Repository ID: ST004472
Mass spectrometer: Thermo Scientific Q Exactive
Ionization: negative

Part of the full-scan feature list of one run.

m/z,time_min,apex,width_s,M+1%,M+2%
202.026,11.52,3.5e5,39,14,7
234.976,11.52,2.4e5,44,-,-
236.971,11.52,9.5e4,38,-,-
236.992,11.52,7.0e4,42,-,-
374.992,11.52,6.5e4,13,-,-
115.004,11.57,5.4e4,16,-,-
213.013,11.57,4.2e4,17,-,-
383.138,11.59,1.0e5,6,-,-
380.163,11.59,1.0e5,7,-,-
215.129,11.59,4.8e4,6,-,-
162.019,11.59,4.7e4,37,-,-
254.170,11.62,4.0e5,7,-,-
146.046,11.62,3.8e5,7,-,-
281.039,11.62,3.2e5,10,-,-
180.144,11.62,3.1e5,18,-,-
132.982,11.62,2.0e5,16,-,-
237.091,11.62,1.1e5,7,-,-
495.229,11.62,1.1e5,6,-,-
501.216,11.62,1.1e5,7,-,-
182.057,11.62,1.0e5,7,-,-
90.971,11.62,1.0e5,8,-,-
82.030,11.62,7.9e4,14,-,-
181.014,11.62,6.5e4,7,-,-
152.071,11.62,5.9e4,7,-,-
399.117,11.62,5.8e4,6,-,-
112.104,11.62,5.4e4,7,-,-
228.088,11.62,5.0e4,13,-,-
211.109,11.62,4.8e4,6,-,-
221.951,11.64,1.8e5,11,-,-
108.022,11.64,1.6e5,8,-,-
263.016,11.64,1.4e5,6,-,-
360.153,11.64,1.3e5,8,-,-
134.061,11.64,1.3e5,13,-,-
94.030,11.64,9.9e4,8,-,-
132.030,11.64,9.8e4,6,-,-
156.121,11.64,9.6e4,6,-,-
182.009,11.64,9.3e4,8,-,-
221.067,11.64,9.3e4,6,-,-
200.968,11.64,8.4e4,6,-,-
393.130,11.64,8.0e4,6,-,-
201.113,11.64,7.9e4,8,-,-
109.029,11.64,7.2e4,7,-,-
112.937,11.64,6.7e4,8,-,-
136.007,11.64,6.6e4,7,-,-
234.035,11.64,6.5e4,8,-,-
199.097,11.64,5.8e4,8,-,-
154.965,11.64,5.6e4,6,-,-
141.030,11.64,5.2e4,10,-,-
354.032,11.64,5.1e4,7,-,-
426.073,11.64,5.0e4,11,-,-
173.082,11.64,4.5e4,17,-,-
107.050,11.64,4.1e4,34,-,-
129.019,11.64,3.9e4,30,-,-
208.985,11.67,3.3e5,8,-,-
126.019,11.67,3.2e5,13,-,-
199.055,11.67,2.9e5,24,-,-
334.137,11.67,2.7e5,10,-,-
232.038,11.67,2.2e5,7,-,-
327.063,11.67,1.8e5,7,-,-
432.083,11.67,1.6e5,10,-,-
77.015,11.67,1.4e5,23,-,-
148.040,11.67,1.3e5,21,-,-
108.029,11.67,9.4e4,14,-,-
398.124,11.67,9.3e4,18,-,-
336.134,11.67,8.8e4,8,-,-
79.957,11.67,7.7e4,7,-,-
425.123,11.67,5.8e4,20,-,-
463.107,11.67,5.5e4,6,-,-
425.007,11.67,5.5e4,7,-,-
76.012,11.67,5.3e4,66,-,-
96.960,11.67,5.2e4,7,-,-
192.030,11.67,5.0e4,18,-,-
183.974,11.67,4.7e4,10,-,-
414.129,11.67,4.4e4,14,-,-
111.020,11.69,1.4e5,75,-,-
313.119,11.69,1.3e5,11,-,-
103.004,11.69,1.1e5,24,-,-
181.966,11.69,9.7e4,6,-,-
130.040,11.69,8.8e4,34,-,-
117.928,11.69,8.4e4,11,-,-
81.046,11.69,8.2e4,8,-,-
560.165,11.69,7.0e4,10,-,-
72.009,11.69,6.8e4,130,-,-
125.035,11.69,6.7e4,13,-,-
171.041,11.69,6.5e4,6,-,-
442.086,11.69,5.3e4,8,-,-
254.020,11.69,5.2e4,10,-,-
352.213,11.69,4.8e4,8,-,-
112.040,11.69,4.7e4,61,-,-
251.097,11.69,4.7e4,14,-,-
127.897,11.71,4.3e5,35,-,-
281.108,11.71,2.3e5,14,14,-
393.086,11.71,2.2e5,8,21,35
76.970,11.71,1.5e5,28,-,-
232.050,11.71,1.2e5,17,-,-
99.926,11.71,1.2e5,24,-,-
294.029,11.71,7.8e4,8,-,-
190.039,11.71,7.4e4,17,-,-
415.068,11.71,7.2e4,11,-,-
122.025,11.71,7.0e4,33,-,-
297.145,11.71,5.5e4,10,-,-
327.181,11.71,5.5e4,18,-,-
210.015,11.71,5.2e4,27,-,-
289.108,11.71,5.1e4,6,-,-
351.087,11.71,4.9e4,10,-,-
341.109,11.71,4.9e4,4,-,-
203.052,11.71,4.6e4,11,-,-
177.030,11.71,4.4e4,23,-,-
263.083,11.71,4.2e4,33,-,-
193.025,11.71,4.1e4,17,-,-
401.130,11.71,4.0e4,18,-,-
110.025,11.71,4.0e4,48,-,-
73.029,11.73,4.4e5,83,-,-
379.112,11.73,2.9e5,8,-,-
156.064,11.73,2.5e5,13,-,-
233.150,11.73,2.2e5,8,-,-
135.895,11.73,2.0e5,27,-,-
274.061,11.73,1.8e5,18,-,-
155.082,11.73,1.6e5,10,-,-
254.106,11.73,1.5e5,14,-,-
292.034,11.73,1.5e5,13,-,-
315.113,11.73,1.3e5,8,-,-
258.083,11.73,1.3e5,18,-,-
319.127,11.73,1.2e5,11,-,-
236.096,11.73,1.2e5,14,-,-
192.061,11.73,1.1e5,8,-,-
349.091,11.73,1.1e5,10,-,-
214.048,11.73,9.1e4,10,-,-
215.837,11.73,8.7e4,37,-,-
120.020,11.73,8.4e4,20,-,-
200.054,11.73,8.2e4,17,-,-
95.980,11.73,7.8e4,28,-,-
315.141,11.73,7.7e4,8,-,-
212.835,11.73,7.2e4,13,-,-
215.015,11.73,6.3e4,10,-,-
260.007,11.73,6.2e4,11,-,-
227.005,11.73,5.7e4,11,-,-
146.082,11.73,5.5e4,10,-,-
172.142,11.73,5.0e4,47,-,-
205.004,11.73,5.0e4,11,-,-
217.836,11.73,4.8e4,37,-,-
302.155,11.73,4.7e4,13,-,-
215.033,11.76,1.2e5,14,-,-
356.171,11.76,1.1e5,17,-,-
85.029,11.76,1.0e5,55,-,-
221.155,11.76,9.9e4,17,-,-
215.997,11.76,8.8e4,13,-,-
247.990,11.76,8.1e4,25,-,-
139.043,11.76,8.0e4,16,-,-
225.051,11.76,7.6e4,14,-,-
100.933,11.76,7.1e4,11,-,-
220.971,11.76,6.7e4,13,-,-
236.064,11.76,6.5e4,13,-,-
331.119,11.76,6.4e4,10,-,-
242.052,11.76,6.4e4,14,-,-
280.078,11.76,5.7e4,16,-,-
320.028,11.76,5.1e4,13,-,-
78.919,11.76,4.9e4,31,-,-
221.800,11.76,4.6e4,18,-,-
354.086,11.76,4.5e4,8,-,-
327.086,11.76,4.2e4,25,-,-
201.071,11.76,3.9e4,11,-,-
148.970,11.76,3.9e4,21,-,-
173.056,11.78,2.1e5,7,-,-
174.030,11.78,1.9e5,17,-,-
166.983,11.78,1.6e5,38,-,-
236.105,11.78,1.3e5,17,-,-
120.016,11.78,1.1e5,18,-,-
173.004,11.78,1.1e5,14,-,-
132.900,11.78,9.8e4,27,-,-
164.035,11.78,6.0e4,28,-,-
214.833,11.78,5.6e4,21,-,-
534.151,11.78,5.4e4,13,-,-
96.977,11.78,5.4e4,33,-,-
458.070,11.78,4.4e4,11,-,-
130.957,11.78,4.2e4,14,-,-
210.999,11.80,2.5e5,36,-,-
210.931,11.80,1.6e5,26,-,-
92.928,11.80,1.4e5,18,-,-
157.098,11.80,1.1e5,14,-,-
238.067,11.80,1.1e5,14,-,-
94.925,11.80,9.4e4,20,-,-
121.014,11.80,7.0e4,21,-,-
176.027,11.80,7.0e4,14,-,-
284.267,11.80,6.6e4,11,-,-
137.892,11.80,6.4e4,27,-,-
295.125,11.80,5.8e4,11,-,-
180.030,11.80,4.7e4,16,-,-
309.171,11.80,4.5e4,17,-,-
118.051,11.80,4.3e4,28,-,-
213.015,11.80,4.1e4,25,-,-
118.072,11.80,4.0e4,6,-,-
171.066,11.83,2.2e5,13,-,-
154.947,11.83,2.1e5,24,-,-
222.015,11.83,1.7e5,27,-,-
236.953,11.83,1.5e5,30,-,-
183.004,11.83,9.7e4,48,-,-
201.049,11.83,9.4e4,19,-,-
127.076,11.83,9.1e4,17,-,-
235.181,11.83,7.1e4,18,-,-
159.066,11.83,6.1e4,31,-,-
157.050,11.83,5.9e4,58,-,-
156.005,11.83,5.4e4,37,-,-
304.039,11.83,5.1e4,13,-,-
80.917,11.83,4.9e4,40,-,-
185.082,11.83,4.8e4,34,-,-
156.030,11.83,4.0e4,70,-,-
225.015,11.85,2.8e5,18,9,-
114.056,11.85,1.0e5,23,-,-
195.906,11.85,9.2e4,20,-,-
232.979,11.85,7.1e4,26,-,-
196.025,11.85,5.1e4,25,-,-
209.934,11.85,5.0e4,21,-,-
208.934,11.88,4.5e5,20,-,-
172.958,11.88,4.0e5,27,-,-
119.947,11.88,2.7e5,23,-,-
278.000,11.88,2.4e5,30,-,-
250.981,11.88,1.4e5,30,-,-
166.014,11.88,9.1e4,51,-,-
252.978,11.88,5.9e4,21,-,-
329.152,11.88,4.6e4,14,-,-
139.999,11.90,7.4e4,9,-,-
132.982,11.92,8.6e4,19,-,-
224.056,11.92,6.6e4,9,-,-
188.905,11.92,6.2e4,27,-,-
286.912,11.92,5.5e4,14,-,-
176.983,11.92,4.4e4,13,-,-
165.019,11.95,2.7e5,13,-,-
101.981,11.95,5.5e4,14,-,-
232.925,11.95,4.4e4,14,-,-
136.863,11.95,4.2e4,9,-,-
313.931,11.97,7.3e4,13,-,-
272.883,11.97,5.2e4,12,-,-
173.957,11.97,4.0e4,19,-,-
99.006,12.00,2.7e5,33,-,-
181.009,12.00,1.4e5,17,-,-
204.970,12.00,8.5e4,16,-,-
187.097,12.02,1.1e5,10,-,-
143.991,12.02,8.4e4,20,-,-
246.981,12.02,6.2e4,34,-,-
116.111,12.04,3.8e5,13,-,-
347.141,12.04,1.2e5,7,-,-
320.047,12.04,5.3e4,14,-,-
348.140,12.07,3.9e5,11,9,-
187.107,12.07,4.0e4,99,-,-
116.972,12.09,1.7e5,24,-,-
285.001,12.09,1.6e5,9,-,-
140.964,12.09,7.5e4,13,-,-
118.969,12.09,6.3e4,27,-,-
192.958,12.09,4.4e4,13,-,-
118.979,12.09,4.3e4,7,-,-
407.137,12.12,7.9e4,10,-,-
475.133,12.12,7.1e4,10,-,-
240.155,12.12,5.8e4,13,-,-
229.009,12.12,5.5e4,40,-,-
197.093,12.12,4.0e4,11,-,-
72.993,12.14,2.6e5,35,-,-
116.033,12.14,2.0e5,10,-,-
87.027,12.14,1.8e5,4,-,-
248.197,12.14,1.6e5,4,-,-
160.089,12.14,1.3e5,24,-,-
312.989,12.14,1.3e5,11,-,-
145.030,12.14,1.2e5,14,-,-
207.058,12.14,9.1e4,15,-,-
283.141,12.14,8.0e4,16,-,-
289.050,12.14,7.3e4,10,-,-
331.097,12.14,5.4e4,7,-,-
158.033,12.14,4.9e4,14,-,-
137.986,12.14,4.4e4,11,-,-
534.222,12.14,4.1e4,10,-,-
470.228,12.16,3.2e5,20,-,-
223.020,12.16,1.3e5,23,-,-
330.114,12.16,4.8e4,17,-,-
143.023,12.19,3.9e5,17,-,-
250.076,12.19,3.2e5,22,-,-
116.111,12.19,1.9e5,19,-,-
156.027,12.19,1.9e5,41,-,-
225.054,12.19,1.7e5,10,-,-
301.152,12.19,1.1e5,21,-,-
100.004,12.19,9.3e4,13,-,-
469.224,12.19,6.8e4,15,-,-
242.052,12.19,6.5e4,35,-,-
261.083,12.19,4.1e4,11,-,-
158.939,12.21,1.2e5,17,-,-
199.055,12.21,8.2e4,24,-,-
246.065,12.21,5.8e4,11,-,-
200.087,12.21,4.1e4,18,-,-
123.005,12.23,2.6e5,10,-,-
166.997,12.23,2.3e5,11,-,-
221.154,12.23,1.0e5,54,-,-
267.000,12.23,5.6e4,20,-,-
219.945,12.23,4.6e4,29,-,-
72.993,12.26,3.7e5,7,-,-
147.048,12.26,8.1e4,15,-,-
185.039,12.26,7.8e4,10,-,-
196.061,12.28,3.4e5,34,-,-
117.033,12.28,3.2e5,10,-,-
76.028,12.28,1.4e5,8,-,-
143.035,12.28,1.1e5,10,-,-
130.135,12.28,7.8e4,6,-,-
283.053,12.28,5.9e4,7,-,-
265.002,12.28,5.8e4,20,-,-
221.159,12.30,4.4e5,8,-,-
105.072,12.30,2.3e5,10,-,-
249.069,12.30,1.2e5,18,-,-
89.992,12.30,9.5e4,7,-,-
287.090,12.30,9.4e4,21,-,-
243.972,12.30,9.4e4,19,-,-
242.087,12.30,9.1e4,18,-,-
154.002,12.30,7.1e4,10,-,-
89.016,12.30,6.6e4,13,-,-
91.003,12.30,5.8e4,11,-,-
74.044,12.32,4.6e5,8,-,-
123.004,12.32,4.4e5,19,-,-
72.993,12.32,4.4e5,15,-,-
166.996,12.32,3.6e5,19,-,-
118.082,12.32,3.5e5,10,-,-
105.003,12.32,3.2e5,18,-,-
123.092,12.32,3.1e5,12,-,-
183.993,12.32,2.5e5,18,-,-
167.135,12.32,2.5e5,10,-,-
148.996,12.32,2.4e5,18,-,-
334.127,12.32,2.4e5,29,-,-
222.943,12.32,2.0e5,28,-,-
564.233,12.32,1.9e5,28,-,-
230.078,12.32,1.1e5,17,-,-
200.020,12.32,1.0e5,7,-,-
270.092,12.32,9.3e4,15,-,-
130.040,12.32,7.6e4,36,-,-
131.071,12.32,7.5e4,10,-,-
353.149,12.32,6.7e4,15,-,-
169.070,12.35,4.3e5,19,-,-
259.076,12.35,3.6e5,33,-,-
275.108,12.35,1.8e5,19,-,-
350.155,12.35,1.7e5,12,-,-
107.042,12.35,1.6e5,22,-,-
116.025,12.35,1.3e5,12,-,-
90.028,12.35,1.2e5,25,-,-
73.996,12.35,1.0e5,6,-,-
116.034,12.35,9.8e4,10,-,-
372.160,12.35,9.1e4,11,-,-
107.053,12.35,8.2e4,8,-,-
273.103,12.35,7.8e4,29,-,-
168.072,12.35,7.8e4,8,-,-
480.262,12.35,7.2e4,21,-,-
232.013,12.35,4.2e4,29,-,-
368.149,12.35,4.2e4,21,-,-
240.080,12.35,4.0e4,12,-,-
215.033,12.37,3.0e5,28,-,-
119.035,12.37,2.8e5,25,-,-
365.139,12.37,2.6e5,18,-,-
219.046,12.37,2.6e5,28,-,-
367.153,12.37,2.6e5,21,-,-
228.082,12.37,2.3e5,17,-,-
151.059,12.37,2.2e5,18,-,-
113.024,12.37,2.1e5,19,-,-
130.041,12.37,1.9e5,21,-,-
211.072,12.37,1.8e5,26,-,-
278.118,12.37,1.7e5,15,-,-
156.066,12.37,1.5e5,14,-,-
382.145,12.37,1.5e5,24,-,-
327.088,12.37,1.4e5,18,-,-
205.051,12.37,1.3e5,36,-,-
402.107,12.37,1.2e5,15,-,-
109.041,12.37,1.1e5,41,-,-
326.097,12.37,4.4e4,29,-,-
274.087,12.37,4.4e4,14,-,-
186.998,12.37,4.3e4,19,-,-
316.171,12.39,3.7e5,19,-,-
104.062,12.39,3.6e5,18,-,-
381.150,12.39,3.4e5,26,-,-
225.054,12.39,2.9e5,17,-,-
182.066,12.39,2.7e5,21,-,-
135.045,12.39,2.4e5,222,-,-
261.092,12.39,2.2e5,17,-,-
401.115,12.39,2.1e5,25,-,-
277.087,12.39,2.0e5,15,-,-
99.027,12.39,2.0e5,17,-,-
377.139,12.39,2.0e5,24,-,-
223.155,12.39,1.9e5,12,-,-
453.163,12.39,1.5e5,26,-,-
402.161,12.39,1.5e5,14,-,-
161.045,12.39,1.5e5,21,-,-
171.102,12.39,1.4e5,149,-,-
484.243,12.39,1.1e5,7,-,-
308.129,12.39,1.0e5,8,-,-
170.082,12.39,9.6e4,6,-,-
103.031,12.39,8.8e4,18,-,-
251.097,12.39,8.7e4,15,-,-
131.035,12.39,8.5e4,31,-,-
397.156,12.39,8.0e4,12,-,-
557.244,12.39,7.8e4,8,-,-
369.153,12.42,4.5e5,15,-,-
267.079,12.42,4.0e5,35,-,-
243.091,12.42,4.0e5,18,-,-
281.108,12.42,3.4e5,24,10,-
101.024,12.42,3.2e5,160,-,-
125.052,12.42,3.2e5,19,-,-
89.015,12.42,2.6e5,21,-,-
88.039,12.42,2.6e5,17,-,-
